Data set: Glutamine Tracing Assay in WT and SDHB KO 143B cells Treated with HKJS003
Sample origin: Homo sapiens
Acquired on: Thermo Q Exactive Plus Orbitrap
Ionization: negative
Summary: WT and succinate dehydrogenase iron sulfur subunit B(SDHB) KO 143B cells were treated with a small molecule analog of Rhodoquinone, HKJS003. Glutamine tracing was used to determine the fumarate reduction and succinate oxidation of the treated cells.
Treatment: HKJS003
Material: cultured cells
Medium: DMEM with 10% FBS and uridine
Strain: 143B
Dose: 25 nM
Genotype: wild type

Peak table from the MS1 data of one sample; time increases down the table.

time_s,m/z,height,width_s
708,115.029,6.8e4,15
708,168.041,6.7e4,7
708,174.041,6.1e4,16
708,140.071,5.9e4,84
708,99.008,5.7e4,17
708,215.068,5.4e4,15
708,186.042,4.9e4,9
710,117.020,2.0e5,13
710,151.039,7.4e4,126
710,97.003,7.2e4,12
710,186.157,6.5e4,75
710,158.054,6.2e4,19
710,182.056,6.0e4,15
710,137.054,5.7e4,15
710,164.065,5.6e4,12
710,106.036,5.2e4,10
710,215.057,5.0e4,12
711,160.892,7.6e4,42
711,218.104,7.1e4,26
711,118.004,6.9e4,16
711,102.988,5.5e4,39
711,192.077,5.4e4,9
711,153.066,5.3e4,15
711,163.051,5.1e4,12
711,125.071,4.9e4,9
711,130.058,4.9e4,29
713,219.088,7.9e4,23
713,143.036,7.7e4,22
713,207.088,7.3e4,16
713,156.894,6.2e4,62
713,197.083,6.2e4,17
713,131.043,5.9e4,10
713,92.032,5.3e4,17
714,521.984,6.5e4,23
714,178.073,6.5e4,10
714,183.138,5.1e4,38
717,350.861,7.8e4,46
717,274.881,5.5e4,72
718,172.105,5.9e4,62
720,219.007,5.4e4,26
721,176.941,7.7e4,70
721,122.967,7.0e4,62
723,84.019,7.5e4,6
723,116.079,6.5e4,77
724,97.003,7.1e4,9
724,161.913,7.0e4,88
724,112.003,6.9e4,29
724,182.056,6.6e4,6
724,123.038,5.8e4,6
724,197.083,5.5e4,16
724,194.057,5.4e4,6
724,136.014,5.1e4,10
726,273.884,1.5e5,67
726,164.115,5.5e4,38
727,219.088,8.5e4,20
727,213.149,8.3e4,113
727,196.910,5.9e4,26
727,196.928,5.3e4,19
729,224.916,5.8e4,33
729,150.001,5.6e4,25
729,228.932,5.2e4,29
730,117.019,1.6e5,4
730,218.068,9.4e4,26
730,93.000,6.2e4,67
730,199.097,5.9e4,122
730,168.077,5.5e4,7
731,180.957,7.8e4,54
731,106.048,5.0e4,6
734,220.084,7.0e4,7
734,118.004,6.5e4,7
734,485.200,6.1e4,17
736,158.943,9.6e4,90
736,140.965,6.0e4,33
737,80.010,7.3e4,52
737,197.058,5.7e4,6
737,180.989,5.3e4,35
737,118.050,5.1e4,7
739,117.020,1.7e5,12
739,127.039,6.1e4,44
739,144.019,5.8e4,7
739,211.134,5.2e4,16
739,130.050,5.2e4,7
739,235.954,1.1e5,68
740,230.076,5.4e4,12
740,180.041,5.4e4,12
742,313.932,6.3e4,69
742,99.008,5.1e4,19
743,313.186,8.3e4,13
744,265.057,1.2e5,17
744,146.046,7.6e4,16
744,207.088,7.5e4,29
744,201.089,6.9e4,43
744,174.041,6.7e4,17
744,156.066,6.1e4,13
744,92.032,5.9e4,22
746,117.020,2.4e5,7
746,118.004,9.6e4,17
746,185.090,9.5e4,22
746,212.057,8.1e4,13
746,203.088,7.9e4,22
746,115.920,7.4e4,42
746,109.003,7.2e4,7
746,218.104,7.2e4,35
746,158.054,6.0e4,35
746,118.932,5.8e4,42
746,160.070,5.7e4,16
746,197.058,5.0e4,7
746,149.060,5.0e4,13
747,200.173,6.6e4,75
747,170.996,6.6e4,42
749,364.027,9.2e4,12
749,89.036,7.8e4,36
749,159.527,7.8e4,9
749,219.007,7.2e4,49
749,327.087,7.0e4,9
750,325.080,2.6e5,9
750,117.020,1.9e5,6
750,326.076,1.5e5,9
750,216.051,1.1e5,14
750,329.094,1.0e5,9
750,330.090,6.9e4,7
750,183.138,6.3e4,30
750,136.990,6.3e4,16
750,186.041,6.1e4,6
750,221.068,5.9e4,16
750,164.065,5.9e4,12
750,308.066,5.7e4,10
750,149.082,5.5e4,9
750,118.050,5.3e4,12
750,140.034,5.3e4,52
750,240.051,3.3e5,9
750,419.988,1.7e5,7
750,323.073,6.0e4,9
750,440.022,5.7e4,13
752,307.069,9.4e4,9
752,127.039,6.4e4,36
752,324.077,6.2e4,11
752,328.091,5.9e4,9
753,215.068,6.5e4,23
755,117.020,2.1e5,4
755,97.003,8.9e4,20
755,93.000,6.5e4,22
755,178.073,6.4e4,14
755,181.051,5.6e4,14
755,121.059,5.6e4,10
755,206.068,5.2e4,6
755,125.071,5.0e4,6
756,139.014,6.2e4,40
756,90.026,5.4e4,14
757,216.928,6.0e4,12
757,196.910,5.7e4,7
757,144.074,5.3e4,6
757,99.008,5.0e4,12
759,131.090,5.0e4,9
760,164.115,6.3e4,25
762,112.998,6.2e4,52
763,117.020,1.8e5,9
763,160.892,5.1e4,19
763,180.041,5.0e4,6
765,144.019,7.7e4,26
765,201.089,6.5e4,25
765,158.054,5.8e4,12
765,188.046,5.3e4,7
765,137.071,5.0e4,16
766,186.157,5.5e4,12
768,182.056,5.9e4,20
768,93.045,5.1e4,12
769,117.020,2.2e5,6
769,146.046,9.3e4,14
769,220.084,9.2e4,10
769,192.077,7.9e4,13
769,164.065,7.0e4,12
769,206.068,6.6e4,7
769,143.045,6.4e4,7
769,90.027,6.2e4,12
769,84.027,6.1e4,38
769,109.003,5.7e4,10
769,108.032,5.7e4,9
769,112.003,5.4e4,14
769,194.057,5.3e4,6
769,165.066,5.3e4,9
769,130.050,5.3e4,33
769,164.057,5.1e4,7
770,116.079,5.8e4,17
770,125.060,5.1e4,25
775,293.064,8.9e4,19
775,172.105,5.9e4,20
775,130.058,5.5e4,19
776,195.086,2.3e5,22
776,169.123,6.6e4,91
776,232.925,5.1e4,9
778,235.079,8.7e4,20
778,122.071,5.7e4,10
778,150.001,5.6e4,16
778,164.057,5.5e4,9
779,137.046,1.4e5,32
779,241.092,6.1e4,17
779,72.992,6.0e4,12
779,92.013,5.5e4,10
779,214.110,5.0e4,7
781,76.003,1.5e5,12
781,97.003,7.2e4,12
781,178.073,6.4e4,20
781,186.042,6.0e4,10
781,99.008,5.5e4,6
782,117.020,2.3e5,10
782,154.947,1.2e5,87
782,168.041,7.3e4,66
782,201.089,7.0e4,16
782,118.004,7.0e4,10
782,187.081,6.7e4,20
782,135.038,6.7e4,25
782,160.070,6.4e4,10
782,93.045,5.4e4,20
782,112.003,5.4e4,6
783,149.060,5.8e4,26
785,196.910,5.6e4,9
786,220.084,1.0e5,6
786,206.068,6.6e4,14
786,164.115,5.7e4,30
788,117.020,2.7e5,6
788,169.051,1.8e5,32
788,182.047,1.2e5,29
788,144.019,9.2e4,17
788,182.056,8.5e4,32
788,186.067,7.9e4,7
788,215.068,7.3e4,17
788,123.038,7.1e4,45
788,121.003,6.4e4,7
788,161.913,6.4e4,30
788,176.065,6.4e4,14
788,119.043,6.2e4,27
788,149.082,5.9e4,30
788,204.052,5.4e4,12
789,197.083,8.8e4,49
789,108.032,7.8e4,7
789,133.065,7.2e4,252
789,188.082,7.1e4,16
789,139.014,7.0e4,22
789,124.014,6.8e4,30
789,217.084,6.4e4,43
789,149.071,6.3e4,6
789,266.116,6.1e4,20
789,278.116,5.5e4,7
791,118.008,6.3e4,38
791,80.010,6.2e4,36
794,93.000,6.1e4,29
795,183.138,5.3e4,30
796,158.943,9.0e4,155
798,117.020,2.4e5,10
798,84.019,1.2e5,33
798,119.035,1.1e5,32
798,118.004,9.5e4,13
798,106.048,7.6e4,15
798,176.941,7.4e4,62
798,197.058,6.9e4,7
798,84.027,6.6e4,15
798,92.032,6.3e4,9
798,132.031,6.1e4,9
798,95.060,6.1e4,26
798,194.057,6.0e4,9
798,215.057,5.7e4,7
798,257.080,5.7e4,4
798,149.082,5.6e4,9
798,106.036,5.5e4,9
798,118.932,5.5e4,28
798,137.071,5.4e4,19
798,160.070,5.2e4,9
798,112.003,5.1e4,15
798,131.043,5.0e4,16
799,121.059,7.0e4,6
799,143.045,6.9e4,43
799,96.044,6.8e4,97
799,102.988,5.8e4,62
801,99.008,5.3e4,17
801,156.041,5.3e4,6
802,117.020,1.9e5,6
802,136.891,6.5e4,38
802,133.991,5.4e4,13
802,160.892,5.3e4,10
804,89.036,7.0e4,75
804,130.058,6.8e4,17
805,159.893,5.0e4,6
807,180.989,6.4e4,22
807,186.158,5.2e4,12
807,144.074,5.1e4,19
807,84.989,5.0e4,7
808,149.060,5.5e4,10
809,112.936,1.4e5,20
809,180.041,7.4e4,10
809,141.055,5.9e4,12
809,120.971,5.6e4,39
811,90.922,5.6e4,17
812,117.020,3.3e5,4
812,200.094,2.4e5,57
812,203.093,2.0e5,39
812,243.100,1.7e5,10
812,218.068,1.5e5,35
812,170.046,1.4e5,39
812,149.054,1.4e5,19
812,123.038,1.1e5,35
812,164.065,1.0e5,29
812,178.073,9.8e4,16
812,135.038,9.7e4,9
812,201.089,9.6e4,38
812,163.051,8.9e4,7
812,108.032,8.7e4,6
812,112.003,8.7e4,20
812,181.051,8.5e4,7
812,217.084,8.2e4,16
812,92.032,8.0e4,36
812,93.045,7.9e4,19
812,176.065,7.8e4,9
812,197.058,7.4e4,9
812,149.071,7.3e4,7
812,141.066,7.3e4,20
812,234.100,7.3e4,29
812,136.949,7.1e4,154
812,123.067,7.0e4,6
812,222.078,6.4e4,12
812,119.043,6.0e4,7
812,207.052,6.0e4,6
812,226.085,5.9e4,7
812,102.018,5.8e4,13
812,227.094,5.8e4,7
812,226.110,5.6e4,36
812,238.085,5.5e4,4
812,233.068,5.4e4,10
812,209.068,5.3e4,6
814,182.056,9.6e4,39
814,167.045,6.9e4,55
814,186.042,6.7e4,9
814,134.054,6.1e4,6
815,164.115,5.7e4,7
818,240.089,1.4e5,13
818,220.084,1.1e5,6
818,206.068,9.0e4,35
818,124.014,8.4e4,12
818,221.068,8.0e4,5
818,204.052,6.7e4,15
818,240.100,6.2e4,6
818,239.069,6.0e4,38
820,117.020,3.1e5,10
820,147.030,2.7e5,36
820,178.062,2.7e5,54
820,108.039,2.5e5,57
820,193.073,2.0e5,39
820,203.057,1.8e5,59
820,211.073,1.8e5,55
820,165.077,1.7e5,55
820,146.054,1.7e5,39
820,119.035,1.3e5,9
820,109.003,1.1e5,17
820,192.077,1.0e5,17
820,168.041,9.8e4,39
820,172.070,9.6e4,9
820,158.054,9.2e4,17
820,194.057,9.1e4,52
820,144.019,8.8e4,16
820,164.057,8.7e4,33
820,187.073,8.6e4,41
820,186.067,8.6e4,33
820,151.039,7.7e4,32
820,121.003,7.7e4,6
820,160.070,7.7e4,15
820,197.058,7.2e4,22
820,156.041,7.2e4,15
820,92.013,7.0e4,15
820,84.027,7.0e4,20
820,216.052,6.9e4,7
820,116.079,6.9e4,45
820,72.992,6.8e4,12
820,139.014,6.4e4,16
820,181.072,6.2e4,12
820,273.111,6.2e4,32
820,151.070,5.5e4,6
820,165.066,5.2e4,9
820,221.104,5.0e4,4
821,172.105,6.0e4,28
821,200.173,5.2e4,10
821,150.001,5.2e4,7
824,93.000,5.7e4,32
825,84.989,5.8e4,9
825,90.922,5.7e4,7
827,99.008,6.4e4,30
827,106.044,6.3e4,6
827,149.060,5.9e4,10
827,164.115,5.8e4,15
827,90.027,5.2e4,7
828,161.913,6.3e4,12
830,182.964,6.8e4,93
831,132.019,2.4e5,38
831,205.073,2.3e5,55
831,104.024,2.1e5,17
831,76.003,2.0e5,38
831,164.082,2.0e5,28
831,115.014,1.8e5,39
831,84.019,1.6e5,38
831,180.077,1.3e5,36
831,94.040,1.2e5,39
